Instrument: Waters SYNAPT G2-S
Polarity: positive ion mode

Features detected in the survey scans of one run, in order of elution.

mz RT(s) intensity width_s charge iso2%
191.180 423 5.5e2 29 - -
283.172 427 2.2e3 34 - -
163.149 427 1.8e3 78 - -
479.273 427 1.8e3 28 - -
331.267 427 1.7e3 15 - -
271.242 427 1.2e3 29 - -
285.185 427 6.5e2 20 - -
271.168 427 6.2e2 20 - -
343.188 427 5.6e2 61 - -
382.258 431 1.7e3 29 - -
229.195 431 1.0e3 44 - -
275.163 431 5.1e2 40 - -
331.151 431 5.1e2 25 - -
141.071 435 3.5e3 17 - -
215.179 435 2.8e3 17 - -
227.179 435 2.7e3 28 - -
165.070 435 2.1e3 12 - -
469.275 435 2.0e3 20 - -
153.069 435 1.9e3 28 - -
471.258 435 1.2e3 24 - -
439.229 435 1.0e3 44 - -
479.262 435 9.6e2 37 - -
481.274 439 7.2e2 33 - -
455.262 439 7.0e2 25 - -
243.136 439 3.9e2 25 - -
208.944 439 3.1e2 35 - -
483.255 443 2.9e3 20 - -
271.189 443 2.7e3 37 - -
315.171 443 1.7e3 17 - -
495.254 443 1.0e3 45 - -
281.187 443 9.0e2 33 - -
209.155 443 5.2e2 33 - -
353.230 443 4.3e2 32 - -
289.252 443 2.8e2 28 - -
419.203 447 2.9e3 16 - -
303.157 447 2.0e3 24 - -
271.187 447 1.2e3 21 - -
501.251 447 7.3e2 37 - -
181.072 447 5.1e2 81 - -
531.256 447 4.2e2 32 - -
221.115 447 3.5e2 45 - -
405.224 452 2.9e3 13 - -
301.141 452 9.5e2 25 - -
479.258 452 7.8e2 32 - -
464.282 452 7.0e2 33 - -
429.243 452 5.0e2 13 - -
537.271 452 4.3e2 23 - -
223.170 452 2.8e2 36 - -
493.276 455 3.3e3 16 - -
537.302 455 2.5e3 16 1 -
205.195 455 5.1e2 33 - -
110.009 455 2.2e2 28 - -
251.127 460 2.8e3 20 - -
371.164 460 9.6e2 44 - -
495.292 460 5.1e2 40 - -
229.155 460 3.3e2 69 - -
509.307 460 3.3e2 20 - -
350.253 463 2.4e3 28 1 -
535.287 463 1.3e3 25 - -
505.275 463 5.5e2 45 - -
102.955 463 5.2e2 48 - -
517.277 463 5.2e2 25 - -
507.292 463 4.9e2 36 - -
280.097 463 3.6e2 36 - -
195.088 463 2.9e2 60 - -
101.965 467 3.3e2 76 - -
272.295 471 2.9e3 16 - -
259.167 471 5.9e2 20 - -
379.247 471 2.9e2 25 - -
485.251 471 2.9e2 16 - -
115.965 475 2.1e3 195 - -
329.210 475 1.2e3 12 - -
105.070 475 4.9e2 21 - -
132.056 475 4.0e2 45 - -
311.222 475 3.0e2 16 - -
108.069 475 2.6e2 36 - -
337.234 480 3.4e3 16 - -
329.230 480 1.5e3 25 - -
257.135 480 4.9e2 43 - -
116.973 480 4.2e2 61 - -
186.185 480 2.8e2 25 - -
145.954 480 2.2e2 40 - -
345.204 483 1.6e3 16 - -
174.128 483 9.8e2 20 - -
381.261 483 9.7e2 16 - -
239.086 483 3.2e2 25 - -
331.210 483 2.4e2 28 - -
187.147 483 2.1e2 53 - -
218.108 483 2.1e2 25 - -
116.962 488 1.7e2 33 - -
375.214 491 2.0e3 25 - -
351.214 491 9.6e2 44 - -
175.132 491 6.6e2 20 - -
321.242 491 5.7e2 40 - -
104.071 491 3.4e2 84 - -
317.209 491 3.4e2 31 - -
133.931 491 2.7e2 56 - -
268.299 491 2.3e2 20 - -
167.986 491 1.9e2 20 - -
100.957 495 2.8e3 162 - -
367.245 495 1.4e3 16 - -
249.184 495 8.4e2 68 - -
311.164 495 1.7e2 20 - -
402.357 499 2.3e3 13 - -
286.309 499 1.6e3 28 - -
436.345 499 1.2e3 20 - -
200.202 499 1.1e3 31 - -
271.191 499 6.7e2 25 - -
481.184 499 3.6e2 36 - -
130.066 499 2.0e2 36 - -
385.179 503 2.4e3 25 1 -
321.204 503 7.7e2 20 - -
365.230 503 2.3e2 23 - -
160.096 503 2.1e2 31 - -
746.433 508 1.1e3 25 - -
117.960 508 1.0e3 133 - -
724.923 508 7.9e2 12 - -
126.960 508 6.5e2 124 - -
401.152 508 3.8e2 41 - -
100.015 508 3.1e2 40 - -
333.241 508 1.6e2 20 - -
263.198 511 2.1e3 12 - -
133.064 511 1.9e3 134 - -
100.511 511 7.3e2 104 - -
311.127 511 4.5e2 73 - -
659.382 511 3.8e2 28 - -
141.984 516 2.0e3 145 1 -
322.271 516 1.8e3 15 - -
282.279 516 1.1e3 20 - -
353.174 516 6.2e2 25 - -
174.090 516 5.6e2 133 - -
313.233 516 5.5e2 57 - -
383.312 516 4.8e2 23 - -
315.190 516 4.2e2 45 - -
133.976 516 3.5e2 104 - -
105.035 519 8.3e2 20 - -
163.076 519 7.0e2 28 - -
581.332 519 5.7e2 20 - -
118.066 519 5.6e2 153 - -
149.024 523 3.0e3 15 - -
395.239 523 1.8e3 16 - -
473.307 523 1.8e3 17 - -
124.965 523 1.4e3 124 - -
279.193 523 8.6e2 40 - -
625.364 523 8.5e2 20 - -
165.991 523 6.4e2 84 - -
383.184 523 6.2e2 36 - -
140.992 523 4.5e2 23 - -
317.206 523 4.3e2 36 - -
277.214 528 1.9e3 20 - -
508.383 528 7.5e2 24 - -
119.087 528 2.8e2 28 - -
135.927 528 2.4e2 53 - -
683.406 531 3.4e3 20 - -
573.342 531 1.1e3 20 - -
463.267 531 4.6e2 45 - -
349.235 531 4.5e2 45 - -
134.071 531 3.2e2 93 - -
331.210 531 2.8e2 28 - -
397.324 531 2.5e2 20 - -
551.330 536 1.5e3 12 - -
537.305 536 1.5e3 17 - -
345.238 536 5.9e2 28 - -
283.224 539 3.1e3 17 - -
337.106 539 1.0e3 48 - -
399.273 539 9.0e2 25 - -
557.093 539 4.9e2 15 - -
319.224 539 4.1e2 33 - -
683.432 544 2.6e3 12 - -
291.229 544 1.5e3 20 - -
167.987 544 3.2e2 28 - -
550.431 548 1.9e3 25 1 -
321.239 548 6.7e2 44 - -
367.241 548 6.1e2 17 - -
265.253 548 4.7e2 15 - -
282.279 551 3.0e3 12 - -
311.219 551 2.3e3 15 - -
497.316 551 4.0e2 24 - -
228.232 556 3.0e3 17 - -
399.214 556 1.5e3 24 - -
376.319 556 1.0e3 20 - -
575.412 556 9.4e2 32 - -
357.240 556 7.1e2 35 - -
315.229 556 3.8e2 15 - -
120.081 556 3.6e2 45 - -
473.344 559 2.5e3 20 - -
305.245 559 1.3e3 25 - -
531.387 559 1.1e3 32 - -
623.374 559 1.1e3 20 - -
677.481 559 1.0e3 12 - -
547.358 559 5.0e2 40 - -
413.289 559 4.8e2 57 - -
385.292 564 3.1e3 20 - -
429.318 564 2.1e3 20 - -
377.263 564 5.9e2 24 - -
164.930 564 3.9e2 85 - -
221.162 564 3.2e2 40 - -
355.246 568 1.0e3 20 - -
400.310 568 8.0e2 17 - -
138.055 568 7.6e2 49 - -
